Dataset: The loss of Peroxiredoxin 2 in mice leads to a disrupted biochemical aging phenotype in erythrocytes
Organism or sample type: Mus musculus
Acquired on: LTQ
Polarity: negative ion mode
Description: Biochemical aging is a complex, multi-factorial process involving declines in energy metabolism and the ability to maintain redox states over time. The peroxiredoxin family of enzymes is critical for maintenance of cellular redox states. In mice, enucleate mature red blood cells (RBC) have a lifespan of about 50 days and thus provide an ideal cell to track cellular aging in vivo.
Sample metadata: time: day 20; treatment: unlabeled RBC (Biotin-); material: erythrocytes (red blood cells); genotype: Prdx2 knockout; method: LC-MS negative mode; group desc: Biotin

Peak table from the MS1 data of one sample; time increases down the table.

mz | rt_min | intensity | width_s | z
646.5 | 5.47 | 7.5e3 | 3 | -
637.0 | 5.47 | 6.9e3 | 3 | -
508.6 | 5.47 | 6.7e3 | 7 | -
410.3 | 5.47 | 6.4e3 | 6 | -
414.5 | 5.47 | 5.9e3 | 7 | -
456.4 | 5.47 | 4.0e3 | 2 | -
209.2 | 5.47 | 3.3e3 | 5 | -
378.3 | 5.48 | 1.2e4 | 3 | -
529.0 | 5.48 | 1.1e4 | 2 | -
454.6 | 5.48 | 9.1e3 | 3 | -
792.6 | 5.48 | 7.6e3 | 3 | -
428.5 | 5.48 | 5.1e3 | 4 | -
696.5 | 5.48 | 4.8e3 | 4 | -
598.6 | 5.48 | 4.1e3 | 3 | -
688.2 | 5.48 | 3.7e3 | 4 | -
879.6 | 5.48 | 3.4e3 | 3 | -
589.3 | 5.48 | 2.9e3 | 6 | -
853.6 | 5.49 | 1.3e4 | 3 | -
375.3 | 5.49 | 1.3e4 | 3 | -
659.7 | 5.49 | 1.2e4 | 3 | -
762.5 | 5.49 | 1.2e4 | 12 | -
729.3 | 5.49 | 1.1e4 | 2 | -
538.7 | 5.49 | 1.0e4 | 2 | -
367.1 | 5.49 | 9.7e3 | 4 | -
355.4 | 5.49 | 9.3e3 | 6 | -
574.4 | 5.49 | 8.8e3 | 3 | -
210.2 | 5.49 | 7.9e3 | 2 | -
587.0 | 5.49 | 7.7e3 | 4 | -
903.9 | 5.49 | 7.5e3 | 2 | -
674.5 | 5.49 | 6.9e3 | 4 | -
435.3 | 5.49 | 6.2e3 | 5 | -
118.2 | 5.49 | 6.2e3 | 4 | -
894.5 | 5.49 | 6.0e3 | 6 | -
442.4 | 5.49 | 5.9e3 | 8 | -
804.2 | 5.49 | 5.0e3 | 5 | -
370.4 | 5.49 | 4.8e3 | 6 | -
799.5 | 5.49 | 4.6e3 | 3 | -
709.6 | 5.49 | 4.3e3 | 4 | -
896.2 | 5.49 | 3.9e3 | 5 | -
629.9 | 5.49 | 2.6e3 | 3 | -
211.2 | 5.49 | 1.3e4 | 4 | -
601.1 | 5.49 | 1.2e4 | 3 | -
802.6 | 5.49 | 1.2e4 | 3 | -
729.7 | 5.49 | 1.0e4 | 4 | -
608.2 | 5.49 | 9.3e3 | 5 | -
463.9 | 5.49 | 9.0e3 | 4 | -
602.3 | 5.49 | 7.7e3 | 2 | -
778.4 | 5.49 | 7.4e3 | 3 | -
310.5 | 5.49 | 7.1e3 | 3 | -
847.6 | 5.49 | 6.6e3 | 6 | -
388.2 | 5.49 | 6.1e3 | 3 | -
504.4 | 5.49 | 5.8e3 | 4 | -
226.2 | 5.49 | 4.7e3 | 3 | -
752.5 | 5.49 | 4.3e3 | 3 | -
800.4 | 5.49 | 4.2e3 | 4 | -
631.1 | 5.49 | 4.1e3 | 4 | -
539.2 | 5.49 | 3.9e3 | 4 | -
796.0 | 5.49 | 3.7e3 | 3 | -
616.4 | 5.49 | 3.3e3 | 3 | -
537.6 | 5.50 | 1.2e4 | 2 | -
401.1 | 5.50 | 1.2e4 | 2 | -
852.5 | 5.50 | 1.2e4 | 6 | -
862.9 | 5.50 | 8.5e3 | 2 | -
180.2 | 5.50 | 8.2e3 | 7 | -
887.7 | 5.50 | 7.9e3 | 3 | -
458.7 | 5.50 | 6.8e3 | 4 | -
726.3 | 5.50 | 6.8e3 | 4 | -
724.8 | 5.50 | 6.7e3 | 2 | -
502.5 | 5.50 | 5.4e3 | 5 | -
845.7 | 5.50 | 5.4e3 | 3 | -
558.2 | 5.50 | 5.0e3 | 3 | -
202.3 | 5.50 | 4.8e3 | 2 | -
126.1 | 5.50 | 3.7e3 | 5 | -
374.4 | 5.51 | 1.1e4 | 2 | -
231.2 | 5.51 | 7.3e3 | 6 | -
805.0 | 5.51 | 6.7e3 | 2 | -
665.9 | 5.51 | 6.0e3 | 3 | -
678.5 | 5.51 | 4.8e3 | 2 | -
775.6 | 5.51 | 4.1e3 | 4 | -
737.5 | 5.51 | 3.6e3 | 3 | -
817.4 | 5.51 | 2.6e3 | 3 | -
420.4 | 5.51 | 1.3e4 | 15 | -
861.6 | 5.51 | 1.2e4 | 5 | -
465.4 | 5.51 | 7.6e3 | 14 | -
691.1 | 5.51 | 7.3e3 | 5 | -
623.7 | 5.51 | 6.9e3 | 5 | -
660.9 | 5.51 | 6.3e3 | 6 | -
567.7 | 5.51 | 4.1e3 | 6 | -
676.9 | 5.51 | 4.1e3 | 5 | -
429.0 | 5.52 | 1.2e4 | 2 | 1
664.6 | 5.52 | 1.1e4 | 6 | -
150.2 | 5.52 | 1.1e4 | 6 | -
550.9 | 5.52 | 9.1e3 | 3 | -
494.9 | 5.52 | 9.0e3 | 3 | -
854.5 | 5.52 | 8.6e3 | 2 | -
174.2 | 5.52 | 7.7e3 | 2 | -
640.3 | 5.52 | 6.9e3 | 3 | -
583.5 | 5.52 | 6.6e3 | 2 | -
245.2 | 5.52 | 5.2e3 | 5 | -
710.2 | 5.52 | 5.1e3 | 4 | -
